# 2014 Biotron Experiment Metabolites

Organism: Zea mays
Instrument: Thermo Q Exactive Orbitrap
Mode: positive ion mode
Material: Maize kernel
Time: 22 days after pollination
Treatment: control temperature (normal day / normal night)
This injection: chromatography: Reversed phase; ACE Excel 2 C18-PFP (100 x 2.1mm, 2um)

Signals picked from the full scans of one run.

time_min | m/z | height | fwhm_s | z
13.40 | 90.527 | 8.5e5 | 2 | -
13.40 | 110.522 | 2.9e5 | 10 | -
13.41 | 297.242 | 1.4e5 | 8 | -
13.41 | 677.372 | 2.0e5 | 4 | 1
13.41 | 672.417 | 9.1e4 | 4 | 1
13.42 | 331.284 | 1.8e5 | 4 | 1
13.44 | 90.527 | 9.1e5 | 13 | -
13.46 | 269.211 | 3.0e5 | 5 | 1
13.47 | 313.274 | 3.6e5 | 7 | 1
13.51 | 89.507 | 2.7e5 | 3 | -
13.52 | 167.070 | 2.9e5 | 5 | 1
13.52 | 412.777 | 1.6e5 | 77 | -
13.53 | 110.522 | 3.1e5 | 7 | -
13.53 | 231.211 | 9.6e4 | 20 | -
13.54 | 83.081 | 1.3e5 | 3 | -
13.56 | 467.316 | 2.9e5 | 49 | -
13.56 | 267.137 | 8.4e4 | 4 | -
13.57 | 476.276 | 2.9e5 | 4 | 1
13.57 | 287.650 | 9.1e4 | 4 | -
13.58 | 215.164 | 1.1e5 | 5 | -
13.59 | 127.112 | 1.1e5 | 5 | -
13.60 | 357.300 | 9.9e4 | 5 | -
13.60 | 83.081 | 9.8e4 | 2 | -
13.60 | 480.309 | 8.6e4 | 4 | 1
13.62 | 81.521 | 8.4e5 | 6 | -
13.62 | 83.053 | 1.6e5 | 4 | -
13.62 | 485.287 | 2.8e5 | 7 | 1
13.62 | 507.270 | 2.0e5 | 7 | -
13.63 | 467.278 | 1.5e5 | 7 | 1
13.64 | 311.222 | 1.2e5 | 11 | -
13.64 | 155.107 | 9.1e4 | 6 | -
13.64 | 413.279 | 8.7e4 | 38 | -
13.64 | 89.507 | 2.8e5 | 12 | -
13.64 | 435.252 | 2.0e5 | 11 | -
13.64 | 83.041 | 1.4e5 | 2 | -
13.65 | 394.329 | 1.1e5 | 4 | 1
13.65 | 335.219 | 2.3e5 | 6 | 1
13.65 | 167.034 | 1.7e5 | 4 | -
13.66 | 279.159 | 2.9e5 | 5 | 1
13.66 | 149.023 | 1.6e5 | 5 | -
13.66 | 249.185 | 1.3e5 | 5 | -
13.68 | 539.319 | 3.1e5 | 4 | 1
13.68 | 337.274 | 1.9e5 | 8 | 1
13.68 | 149.060 | 2.2e5 | 5 | 1
13.68 | 534.364 | 1.7e5 | 4 | 1
13.68 | 333.204 | 1.0e5 | 9 | -
13.68 | 263.237 | 1.0e5 | 5 | -
13.68 | 499.327 | 8.8e4 | 4 | 1
13.69 | 355.284 | 3.7e5 | 4 | 1
13.69 | 83.081 | 1.3e5 | 3 | -
13.69 | 398.762 | 9.6e4 | 47 | -
13.69 | 337.105 | 7.1e5 | 4 | 1
13.69 | 307.224 | 1.1e5 | 4 | -
13.69 | 315.123 | 8.6e4 | 4 | -
13.69 | 513.305 | 7.9e4 | 4 | 1
13.70 | 313.236 | 3.0e5 | 5 | -
13.70 | 291.253 | 1.0e5 | 4 | -
13.70 | 308.280 | 1.2e5 | 4 | 1
13.71 | 279.232 | 1.0e5 | 9 | -
13.71 | 90.507 | 8.5e4 | 8 | -
13.71 | 110.522 | 3.2e5 | 10 | -
13.71 | 292.225 | 1.1e5 | 4 | -
13.72 | 297.262 | 1.7e5 | 5 | -
13.74 | 399.250 | 1.3e6 | 5 | 1
13.74 | 499.314 | 1.4e5 | 5 | 1
13.74 | 444.309 | 1.0e5 | 4 | -
13.75 | 421.233 | 1.2e6 | 5 | 1
13.75 | 81.521 | 7.6e5 | 7 | -
13.75 | 74.061 | 2.9e5 | 327 | -
13.75 | 158.964 | 8.8e4 | 7 | -
13.75 | 457.304 | 3.5e5 | 5 | 1
13.76 | 83.053 | 1.5e5 | 6 | -
13.77 | 480.309 | 1.5e5 | 5 | 1
13.78 | 90.527 | 5.9e5 | 25 | -
13.79 | 269.209 | 3.0e5 | 4 | 1
13.79 | 89.507 | 2.8e5 | 3 | -
13.79 | 247.227 | 2.7e5 | 4 | 1
13.79 | 445.335 | 1.7e5 | 86 | -
13.79 | 170.097 | 1.4e5 | 5 | -
13.82 | 89.507 | 2.9e5 | 2 | -
13.83 | 288.160 | 3.2e5 | 5 | -
13.83 | 316.285 | 1.1e5 | 5 | -
13.84 | 81.521 | 6.1e5 | 3 | -
13.85 | 539.319 | 1.0e5 | 5 | 1
13.85 | 586.310 | 8.7e4 | 6 | 1
13.85 | 89.507 | 2.9e5 | 2 | -
13.85 | 288.662 | 9.8e4 | 5 | -
13.85 | 334.215 | 9.5e4 | 5 | -
13.86 | 354.311 | 4.8e5 | 5 | 1
13.87 | 319.244 | 3.7e5 | 5 | 1
13.87 | 83.069 | 1.9e5 | 2 | -
13.87 | 83.042 | 1.6e5 | 1 | -
13.87 | 90.507 | 7.8e4 | 3 | -
13.87 | 271.227 | 1.8e5 | 21 | -
13.87 | 83.082 | 1.6e5 | 3 | -
13.89 | 158.964 | 8.7e4 | 8 | -
13.90 | 81.521 | 5.6e5 | 2 | -
13.90 | 83.041 | 1.7e5 | 9 | -
13.90 | 90.507 | 8.9e4 | 11 | -
13.90 | 335.219 | 1.5e5 | 10 | -
13.90 | 251.070 | 9.1e4 | 4 | -
13.91 | 110.522 | 3.3e5 | 12 | -
13.92 | 240.232 | 2.1e5 | 31 | 1
13.92 | 279.102 | 1.7e5 | 5 | 1
13.93 | 81.521 | 5.6e5 | 2 | -
13.93 | 89.507 | 3.3e5 | 5 | -
13.93 | 291.193 | 8.3e4 | 5 | -
13.95 | 83.053 | 1.6e5 | 8 | -
13.97 | 89.507 | 3.2e5 | 3 | -
13.97 | 132.035 | 8.2e4 | 14 | -
13.98 | 204.138 | 2.0e5 | 5 | 1
13.98 | 83.081 | 1.5e5 | 2 | -
13.98 | 81.521 | 5.7e5 | 3 | -
13.98 | 110.522 | 3.7e5 | 4 | -
13.98 | 331.236 | 7.8e4 | 5 | -
13.99 | 311.222 | 9.2e4 | 10 | -
14.01 | 373.271 | 8.4e4 | 19 | -
14.02 | 445.257 | 8.0e4 | 5 | 1
14.03 | 81.521 | 4.9e5 | 3 | -
14.03 | 319.244 | 2.5e5 | 6 | 1
14.04 | 83.081 | 1.6e5 | 3 | -
14.04 | 130.522 | 8.9e4 | 17 | -
14.05 | 522.356 | 7.6e5 | 7 | 1
14.05 | 209.154 | 2.0e5 | 5 | 1
14.05 | 544.338 | 1.1e5 | 7 | -
14.05 | 235.169 | 1.1e5 | 6 | -
14.05 | 243.136 | 7.7e4 | 5 | -
14.06 | 308.089 | 2.0e5 | 6 | -
14.06 | 221.154 | 8.3e4 | 5 | -
14.08 | 89.507 | 3.4e5 | 5 | -
14.08 | 255.232 | 8.0e4 | 5 | -
14.08 | 81.521 | 4.2e5 | 4 | -
14.08 | 158.964 | 8.7e4 | 15 | -
14.11 | 83.069 | 1.4e5 | 8 | -
14.12 | 272.259 | 9.6e4 | 5 | -
14.12 | 89.507 | 3.6e5 | 3 | -
14.14 | 81.521 | 3.7e5 | 1 | -
14.15 | 89.507 | 3.5e5 | 3 | -
14.16 | 81.521 | 4.3e5 | 1 | -
14.18 | 269.211 | 2.0e5 | 6 | -
14.19 | 81.521 | 3.5e5 | 5 | -
14.20 | 83.080 | 1.2e5 | 2 | -
14.21 | 83.041 | 1.6e5 | 4 | -
14.22 | 89.507 | 3.7e5 | 3 | -
14.23 | 132.035 | 8.6e4 | 4 | -
14.24 | 83.041 | 1.6e5 | 2 | -
14.24 | 83.082 | 9.2e4 | 3 | -
14.25 | 110.522 | 4.4e5 | 21 | -
14.26 | 295.227 | 3.1e5 | 31 | -
14.26 | 249.185 | 1.3e5 | 4 | -
14.26 | 158.964 | 7.7e4 | 10 | -
14.26 | 83.069 | 1.6e5 | 16 | -
14.26 | 90.507 | 1.0e5 | 4 | -
14.27 | 363.220 | 1.1e5 | 4 | 1
14.28 | 89.507 | 3.9e5 | 8 | -
14.28 | 81.521 | 3.5e5 | 7 | -
14.29 | 132.035 | 7.9e4 | 6 | -
14.30 | 90.507 | 9.4e4 | 1 | -
14.32 | 590.426 | 1.0e5 | 10 | -
14.32 | 255.232 | 9.2e4 | 6 | -
14.32 | 294.207 | 2.7e5 | 5 | 1
14.33 | 277.180 | 3.3e5 | 5 | 1
14.33 | 203.107 | 8.5e4 | 5 | -
14.33 | 235.169 | 1.0e6 | 5 | 1
14.33 | 221.117 | 6.9e5 | 5 | 1
14.35 | 294.243 | 1.2e5 | 23 | -
14.39 | 546.400 | 1.3e5 | 11 | 1
14.39 | 312.253 | 1.2e5 | 5 | 1
14.39 | 334.235 | 7.7e4 | 5 | -
14.41 | 89.507 | 4.1e5 | 4 | -
14.41 | 320.256 | 2.0e5 | 5 | 1
14.41 | 101.061 | 8.2e4 | 11 | -
14.41 | 298.274 | 1.6e5 | 5 | 1
14.41 | 218.154 | 1.3e5 | 4 | -
14.41 | 490.287 | 1.2e5 | 24 | -
14.42 | 233.190 | 1.4e5 | 4 | -
14.42 | 280.264 | 1.2e5 | 5 | 1
14.43 | 219.175 | 1.3e6 | 4 | 1
14.43 | 195.102 | 1.8e5 | 5 | -
14.44 | 507.330 | 1.2e5 | 11 | -
14.45 | 599.503 | 1.4e5 | 28 | -
14.45 | 502.375 | 1.2e5 | 11 | 1
14.45 | 90.507 | 1.0e5 | 8 | -
14.46 | 110.522 | 4.5e5 | 7 | -
14.47 | 958.645 | 4.9e5 | 29 | 1
14.47 | 964.606 | 4.3e5 | 28 | -
14.48 | 89.507 | 3.9e5 | 2 | -
14.49 | 177.164 | 1.1e6 | 5 | 1
14.50 | 619.521 | 1.4e5 | 28 | -
14.50 | 132.035 | 8.3e4 | 2 | -
14.51 | 617.515 | 1.4e6 | 28 | -
14.51 | 963.605 | 7.7e5 | 29 | -
14.51 | 81.521 | 2.7e5 | 6 | -
14.51 | 123.049 | 1.7e5 | 15 | -
14.51 | 110.522 | 4.5e5 | 3 | -
14.51 | 269.211 | 2.4e5 | 6 | 1
14.51 | 338.277 | 1.2e5 | 27 | -
14.51 | 463.303 | 1.2e5 | 11 | -
14.51 | 498.273 | 1.0e5 | 20 | -
14.51 | 251.164 | 8.5e4 | 5 | -
14.52 | 101.061 | 8.9e4 | 2 | -
14.53 | 965.609 | 1.6e5 | 23 | -
14.54 | 225.222 | 2.0e5 | 6 | -
14.54 | 132.035 | 8.2e4 | 2 | -
14.55 | 618.517 | 6.2e5 | 27 | -
14.55 | 337.273 | 5.3e5 | 28 | -
14.56 | 132.532 | 3.5e5 | 191 | -
14.56 | 132.035 | 9.7e4 | 3 | -
14.58 | 110.522 | 5.1e5 | 6 | -
14.58 | 414.322 | 8.4e4 | 11 | -
14.60 | 83.081 | 1.6e5 | 7 | -
14.60 | 458.348 | 1.1e5 | 11 | -
14.60 | 83.077 | 8.2e4 | 22 | -
14.61 | 89.507 | 4.4e5 | 6 | -
14.61 | 81.521 | 2.0e5 | 3 | -
14.63 | 83.041 | 1.8e5 | 6 | -
14.63 | 317.209 | 1.1e5 | 4 | -
14.63 | 277.216 | 8.2e4 | 8 | -
14.64 | 262.144 | 1.6e5 | 4 | -
14.64 | 271.227 | 1.6e5 | 5 | 1
14.64 | 90.507 | 1.1e5 | 10 | -
14.64 | 253.216 | 1.1e5 | 5 | -
14.65 | 110.522 | 5.1e5 | 2 | -
14.65 | 353.268 | 3.6e5 | 5 | 1
14.65 | 277.180 | 3.3e5 | 5 | 1
14.65 | 83.053 | 1.5e5 | 3 | -
14.66 | 419.276 | 1.1e5 | 12 | -
14.66 | 132.035 | 9.0e4 | 4 | -
14.68 | 83.069 | 1.9e5 | 14 | -
14.68 | 207.081 | 3.6e5 | 5 | 1
14.69 | 89.507 | 4.3e5 | 3 | -
14.69 | 83.081 | 1.9e5 | 8 | -
14.71 | 83.053 | 1.5e5 | 4 | -
14.72 | 324.289 | 1.9e5 | 5 | 1
14.72 | 163.076 | 1.3e5 | 7 | -
14.72 | 132.035 | 7.9e4 | 6 | -
14.73 | 346.271 | 1.3e5 | 5 | 1
14.73 | 183.138 | 8.0e4 | 6 | -
14.73 | 297.242 | 1.3e6 | 5 | 1
14.73 | 365.136 | 1.7e5 | 8 | 1
14.74 | 279.232 | 2.6e5 | 5 | 1
14.74 | 90.507 | 1.1e5 | 5 | -
14.74 | 375.250 | 8.1e4 | 10 | -
14.74 | 81.521 | 1.9e5 | 4 | -
14.75 | 447.314 | 1.4e5 | 15 | 1
14.75 | 836.538 | 1.1e5 | 77 | -
14.75 | 298.274 | 9.8e4 | 8 | 1
14.77 | 83.042 | 1.8e5 | 6 | -
14.77 | 443.241 | 1.1e5 | 10 | -
14.77 | 83.053 | 1.5e5 | 4 | -
14.78 | 89.507 | 4.7e5 | 5 | -
14.79 | 403.249 | 9.0e4 | 11 | -
14.79 | 90.507 | 8.7e4 | 3 | -
14.80 | 83.081 | 1.9e5 | 6 | -
14.80 | 81.521 | 1.5e5 | 8 | -
14.80 | 424.363 | 7.8e4 | 4 | 1
14.82 | 429.318 | 1.1e5 | 5 | -
14.82 | 310.238 | 2.3e5 | 5 | 1
14.83 | 575.504 | 4.1e5 | 76 | -
14.83 | 90.507 | 8.4e4 | 2 | -
14.84 | 89.507 | 4.3e5 | 4 | -
14.84 | 835.534 | 2.1e5 | 74 | -
14.84 | 83.053 | 1.6e5 | 7 | -
14.84 | 83.045 | 9.6e4 | 14 | -
14.85 | 110.522 | 5.1e5 | 13 | -
14.85 | 149.023 | 4.8e5 | 7 | 1
14.85 | 296.259 | 2.5e5 | 7 | 1
14.85 | 313.144 | 2.3e5 | 5 | 1
14.86 | 205.086 | 3.2e5 | 5 | 1
14.86 | 83.069 | 1.9e5 | 8 | -
14.86 | 83.042 | 1.7e5 | 2 | -
14.87 | 89.507 | 4.4e5 | 2 | -
14.88 | 402.358 | 9.7e4 | 8 | -
14.90 | 131.534 | 8.1e5 | 247 | -
14.90 | 228.232 | 1.7e5 | 7 | 1
14.90 | 385.292 | 1.6e5 | 5 | -
14.90 | 380.336 | 1.2e5 | 5 | 1
14.91 | 83.041 | 1.8e5 | 2 | -
14.91 | 123.049 | 1.1e5 | 13 | -
14.92 | 81.521 | 1.2e5 | 2 | -
14.93 | 83.077 | 7.8e4 | 14 | -
14.93 | 110.522 | 5.5e5 | 4 | -
14.93 | 271.227 | 1.6e5 | 5 | -
14.93 | 253.216 | 1.3e5 | 5 | 1
14.94 | 89.507 | 4.7e5 | 4 | -
14.94 | 83.081 | 1.8e5 | 4 | -
14.95 | 576.507 | 1.7e5 | 74 | -
14.96 | 857.518 | 1.8e5 | 78 | 1
14.96 | 90.507 | 1.1e5 | 2 | -
14.96 | 463.131 | 8.3e4 | 5 | 1
14.96 | 336.326 | 8.0e4 | 7 | 1
14.97 | 110.522 | 5.2e5 | 2 | -
14.97 | 341.266 | 2.3e5 | 5 | 1
14.97 | 319.284 | 9.7e4 | 5 | -
14.99 | 336.311 | 1.8e5 | 4 | 1
14.99 | 81.521 | 1.1e5 | 3 | -
15.00 | 109.023 | 4.6e5 | 181 | -
15.00 | 89.507 | 4.6e5 | 3 | -
15.02 | 81.521 | 1.1e5 | 3 | -
15.04 | 83.045 | 7.8e4 | 19 | -
15.05 | 110.522 | 5.5e5 | 4 | -
15.05 | 101.060 | 8.6e4 | 2 | -
15.05 | 83.072 | 8.0e4 | 2 | -
15.07 | 89.507 | 5.2e5 | 3 | -
15.07 | 83.081 | 1.9e5 | 4 | -
15.08 | 81.521 | 1.0e5 | 2 | -
15.08 | 123.049 | 7.8e4 | 7 | -
15.09 | 254.248 | 4.1e5 | 7 | 1
15.09 | 275.258 | 8.4e4 | 5 | 1
15.09 | 524.371 | 2.1e5 | 8 | 1
15.09 | 352.284 | 1.2e5 | 4 | 1
15.09 | 90.507 | 1.1e5 | 8 | -
15.10 | 89.507 | 4.8e5 | 2 | -
15.10 | 299.258 | 1.1e5 | 6 | -
15.11 | 110.522 | 5.2e5 | 5 | -
15.11 | 81.521 | 8.9e4 | 5 | -
15.13 | 209.190 | 2.8e5 | 5 | 1
15.15 | 852.562 | 1.1e5 | 61 | -
15.15 | 132.035 | 1.1e5 | 30 | -
15.17 | 89.507 | 4.8e5 | 5 | -
15.17 | 83.081 | 1.9e5 | 4 | -
15.17 | 273.221 | 8.2e4 | 9 | -
15.19 | 83.069 | 2.1e5 | 4 | -
15.19 | 90.507 | 9.6e4 | 4 | -
15.20 | 199.169 | 4.8e5 | 5 | 1
15.20 | 111.117 | 2.6e5 | 5 | -
15.21 | 83.053 | 1.8e5 | 4 | -
15.22 | 89.507 | 4.9e5 | 2 | -
15.22 | 591.499 | 8.7e4 | 18 | -
15.22 | 83.081 | 1.9e5 | 5 | -
15.23 | 89.507 | 4.3e5 | 4 | -
15.24 | 383.367 | 1.7e5 | 14 | -
15.26 | 349.201 | 9.5e4 | 4 | -
15.27 | 565.427 | 1.8e5 | 158 | 1
15.27 | 371.183 | 1.4e5 | 5 | 1
15.27 | 247.132 | 1.1e5 | 5 | 2
15.27 | 337.274 | 1.3e6 | 5 | 1
15.27 | 246.132 | 3.6e5 | 4 | 2
15.27 | 245.227 | 1.5e5 | 5 | 1
15.28 | 263.237 | 9.6e5 | 5 | 1
15.28 | 101.061 | 8.3e4 | 9 | -
15.28 | 225.619 | 3.2e5 | 4 | 2
15.28 | 413.233 | 2.3e5 | 7 | 1
15.28 | 391.251 | 2.3e5 | 10 | 1
15.28 | 340.284 | 9.7e4 | 5 | -
15.31 | 90.507 | 9.2e4 | 5 | -
15.31 | 132.035 | 8.3e4 | 9 | -
15.32 | 89.507 | 3.9e5 | 2 | -
15.34 | 90.507 | 1.1e5 | 3 | -
15.35 | 443.241 | 9.5e4 | 4 | 1
15.36 | 83.069 | 1.9e5 | 10 | -
15.37 | 84.058 | 3.2e5 | 58 | -
15.37 | 83.081 | 1.9e5 | 4 | -
15.37 | 223.206 | 4.7e5 | 5 | 1
15.39 | 280.264 | 9.2e5 | 21 | 1
15.39 | 406.748 | 9.2e4 | 73 | -
15.39 | 90.507 | 8.5e4 | 3 | -
15.40 | 83.054 | 1.8e5 | 3 | -
15.40 | 83.045 | 8.0e4 | 9 | -
15.41 | 110.522 | 5.1e5 | 18 | -
15.41 | 89.507 | 4.4e5 | 9 | -
15.41 | 83.041 | 2.0e5 | 18 | -
15.41 | 420.764 | 1.4e5 | 50 | -
15.42 | 407.280 | 9.9e4 | 5 | 1
15.43 | 429.262 | 9.4e4 | 5 | 1
15.44 | 225.619 | 1.8e5 | 5 | -
15.44 | 90.507 | 9.3e4 | 2 | -
15.45 | 337.274 | 2.9e5 | 5 | -
15.45 | 269.211 | 8.4e4 | 23 | -
15.45 | 355.284 | 1.1e6 | 5 | 1
15.45 | 497.327 | 1.8e5 | 14 | -
15.46 | 263.237 | 3.5e5 | 5 | -
15.46 | 83.081 | 1.9e5 | 3 | -
15.46 | 246.132 | 1.7e5 | 5 | -
15.46 | 90.507 | 9.9e4 | 8 | -
15.46 | 245.227 | 7.9e4 | 4 | -
15.46 | 338.277 | 7.8e4 | 5 | -
15.47 | 475.345 | 1.9e5 | 16 | -
15.50 | 84.045 | 1.4e5 | 2 | -
15.50 | 102.536 | 8.0e4 | 26 | -
15.51 | 83.081 | 2.0e5 | 3 | -
15.51 | 101.061 | 8.1e4 | 9 | -
15.51 | 89.507 | 4.1e5 | 3 | -
15.52 | 110.522 | 5.2e5 | 21 | -
15.53 | 102.034 | 7.2e5 | 13 | -
15.56 | 83.070 | 1.7e5 | 8 | -
15.56 | 132.035 | 8.4e4 | 5 | -
15.57 | 274.159 | 1.1e5 | 5 | 1
15.59 | 83.042 | 1.7e5 | 2 | -
15.60 | 84.045 | 1.5e5 | 13 | -
15.61 | 83.053 | 2.0e5 | 4 | -
15.61 | 374.302 | 1.1e5 | 7 | -
15.61 | 132.035 | 8.3e4 | 3 | -
15.61 | 89.507 | 4.3e5 | 3 | -
15.61 | 352.321 | 2.0e5 | 7 | 1
15.62 | 90.507 | 9.5e4 | 3 | -
15.62 | 279.232 | 3.5e5 | 5 | 1
15.64 | 98.513 | 5.1e5 | 41 | -
15.65 | 785.589 | 5.1e5 | 146 | -
15.65 | 98.985 | 1.3e5 | 17 | -
